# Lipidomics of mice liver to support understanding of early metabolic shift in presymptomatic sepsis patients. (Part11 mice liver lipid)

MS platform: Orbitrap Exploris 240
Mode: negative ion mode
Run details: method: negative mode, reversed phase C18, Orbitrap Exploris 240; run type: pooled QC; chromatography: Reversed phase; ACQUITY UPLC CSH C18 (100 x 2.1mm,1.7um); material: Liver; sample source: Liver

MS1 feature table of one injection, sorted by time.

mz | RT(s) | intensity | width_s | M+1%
775.105 | 175 | 1.5e6 | 8 | 61
317.071 | 175 | 1.4e6 | 4 | -
359.083 | 175 | 1.1e6 | 4 | -
738.080 | 175 | 9.2e5 | 6 | 60
680.158 | 175 | 8.6e5 | 4 | -
793.110 | 175 | 5.9e5 | 9 | -
288.936 | 175 | 4.6e5 | 51 | -
692.076 | 175 | 4.4e5 | 6 | 66
769.129 | 175 | 4.3e5 | 9 | -
227.497 | 175 | 3.7e5 | 5 | -
502.859 | 175 | 3.7e5 | 12 | -
754.076 | 176 | 1.7e6 | 8 | -
1295.274 | 176 | 6.3e5 | 6 | 60
581.141 | 176 | 6.1e5 | 3 | -
794.030 | 176 | 5.5e5 | 8 | -
769.996 | 176 | 4.1e5 | 4 | -
1308.203 | 177 | 1.2e6 | 8 | 103
1277.223 | 177 | 7.3e5 | 6 | -
741.135 | 177 | 3.8e5 | 9 | -
645.165 | 177 | 2.9e5 | 3 | -
745.117 | 177 | 1.7e6 | 5 | 73
655.068 | 177 | 7.7e5 | 5 | -
737.016 | 178 | 1.5e6 | 9 | -
738.014 | 178 | 1.3e6 | 9 | 42
755.077 | 178 | 1.1e6 | 8 | 74
759.021 | 178 | 4.9e5 | 8 | -
796.028 | 178 | 3.5e5 | 9 | -
758.027 | 178 | 2.9e5 | 3 | -
861.090 | 178 | 2.2e5 | 3 | -
711.069 | 179 | 8.1e5 | 8 | 54
991.418 | 179 | 3.1e5 | 3 | 86
935.357 | 180 | 6.8e5 | 5 | 76
729.995 | 180 | 1.7e5 | 8 | -
505.051 | 181 | 8.7e5 | 4 | 45
631.078 | 181 | 7.3e5 | 4 | 58
482.165 | 181 | 4.3e5 | 5 | 25
791.124 | 181 | 3.7e5 | 3 | 69
473.270 | 181 | 3.3e5 | 3 | -
710.095 | 181 | 1.8e5 | 4 | -
658.099 | 181 | 1.7e5 | 3 | 50
355.158 | 181 | 6.5e5 | 3 | 26
431.032 | 181 | 3.8e5 | 4 | -
299.027 | 181 | 3.7e5 | 4 | -
374.132 | 181 | 2.8e5 | 4 | -
294.885 | 181 | 2.3e5 | 10 | -
521.082 | 181 | 2.1e5 | 4 | -
954.281 | 181 | 1.9e5 | 5 | 70
432.033 | 181 | 1.9e5 | 3 | -
641.107 | 182 | 1.2e6 | 4 | 55
373.045 | 182 | 6.3e5 | 5 | 32
384.161 | 182 | 3.9e5 | 4 | 30
416.074 | 182 | 3.7e5 | 4 | 21
467.189 | 182 | 2.7e5 | 5 | -
341.049 | 185 | 2.3e5 | 4 | -
219.845 | 185 | 1.7e5 | 7 | -
1291.276 | 185 | 1.6e5 | 3 | -
651.103 | 185 | 8.9e5 | 3 | 45
210.950 | 185 | 7.0e5 | 8 | -
256.955 | 185 | 6.5e5 | 8 | -
785.090 | 185 | 3.2e5 | 4 | 67
299.002 | 185 | 2.4e5 | 8 | -
862.087 | 185 | 2.2e5 | 3 | -
863.084 | 185 | 2.0e5 | 3 | -
829.133 | 185 | 1.7e5 | 3 | 72
709.096 | 186 | 3.5e5 | 3 | -
573.109 | 186 | 2.4e5 | 3 | 36
670.028 | 186 | 1.6e5 | 3 | -
518.142 | 187 | 6.7e5 | 3 | -
520.139 | 187 | 6.0e5 | 3 | -
859.111 | 187 | 2.4e5 | 3 | 60
781.094 | 187 | 2.1e5 | 3 | 67
297.047 | 187 | 1.7e6 | 6 | -
655.068 | 187 | 1.7e6 | 3 | 50
224.027 | 187 | 4.9e5 | 5 | 9
225.025 | 187 | 4.2e5 | 5 | -
298.047 | 187 | 4.0e5 | 4 | -
240.058 | 187 | 3.9e5 | 6 | 13
241.056 | 187 | 3.2e5 | 5 | -
701.073 | 187 | 2.4e5 | 4 | 53
299.043 | 187 | 2.2e5 | 4 | -
445.275 | 188 | 5.9e5 | 5 | 27
523.252 | 188 | 4.8e5 | 5 | 35
717.104 | 188 | 3.7e5 | 4 | 61
447.063 | 188 | 2.5e5 | 6 | 31
431.032 | 188 | 1.8e5 | 5 | -
357.013 | 188 | 1.8e5 | 7 | -
722.598 | 188 | 1.6e6 | 3 | -
457.226 | 188 | 9.0e5 | 4 | 36
421.226 | 188 | 8.1e5 | 4 | 22
311.169 | 188 | 7.7e5 | 5 | 18
325.184 | 188 | 7.7e5 | 5 | 21
381.174 | 188 | 7.5e5 | 3 | 28
393.277 | 188 | 6.9e5 | 3 | 23
808.573 | 188 | 6.8e5 | 3 | 53
507.121 | 188 | 5.3e5 | 7 | -
541.257 | 188 | 4.7e5 | 5 | 27
339.200 | 188 | 3.7e5 | 5 | 26
502.223 | 188 | 3.6e5 | 5 | 29
297.153 | 188 | 3.2e5 | 5 | 14
248.900 | 188 | 3.1e5 | 6 | -
